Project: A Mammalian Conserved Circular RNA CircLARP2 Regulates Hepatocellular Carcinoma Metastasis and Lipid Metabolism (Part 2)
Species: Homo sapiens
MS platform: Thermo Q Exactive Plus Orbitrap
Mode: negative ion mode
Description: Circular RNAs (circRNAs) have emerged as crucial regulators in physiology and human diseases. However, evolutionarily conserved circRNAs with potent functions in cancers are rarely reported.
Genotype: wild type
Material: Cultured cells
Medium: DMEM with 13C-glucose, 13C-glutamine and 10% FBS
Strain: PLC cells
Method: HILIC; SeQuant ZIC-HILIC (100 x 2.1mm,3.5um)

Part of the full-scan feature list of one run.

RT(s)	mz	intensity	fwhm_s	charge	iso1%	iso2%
325	576.380	7.9e5	2	-	-	-
325	506.325	7.3e5	2	1	37	22
325	559.328	6.3e5	2	1	24	29
325	281.248	5.5e5	2	1	21	-
325	575.376	5.3e5	2	-	-	-
325	655.302	5.2e5	2	1	36	23
325	556.318	4.8e5	2	1	30	31
325	574.373	4.7e5	2	-	-	-
325	297.243	3.5e5	3	1	17	-
325	649.384	2.8e5	2	-	-	-
325	587.416	2.6e5	3	-	-	-
325	641.287	2.2e5	3	1	44	-
325	647.377	2.2e5	3	-	-	-
325	638.276	2.1e5	2	-	-	-
325	774.322	1.5e5	3	1	76	-
325	648.380	1.5e5	3	-	-	-
325	509.335	8.4e5	2	1	30	25
325	627.315	2.2e5	3	-	-	-
325	838.296	1.9e5	2	1	49	-
326	652.293	3.8e5	2	1	40	26
326	770.309	3.8e5	2	1	32	26
326	651.391	2.2e5	2	1	45	-
326	705.332	9.0e5	2	1	34	23
326	702.321	7.1e5	2	1	37	24
326	773.319	4.3e5	2	-	-	-
326	723.290	1.9e5	3	-	-	-
326	441.253	9.8e5	6	1	21	-
326	841.307	2.3e5	3	1	37	-
326	421.226	2.0e5	9	1	25	-
326	624.304	1.9e5	4	-	-	-
326	720.280	1.8e5	2	1	42	-
326	586.413	1.8e5	2	-	-	-
326	683.333	1.7e5	3	-	-	-
326	695.302	1.5e5	3	-	-	-
326	422.268	2.5e5	2	1	25	-
327	148.061	8.3e5	36	-	-	-
327	692.359	1.5e5	4	-	-	-
328	615.342	2.5e5	3	-	-	-
328	697.274	1.6e5	4	-	-	-
328	684.332	1.5e5	4	-	-	-
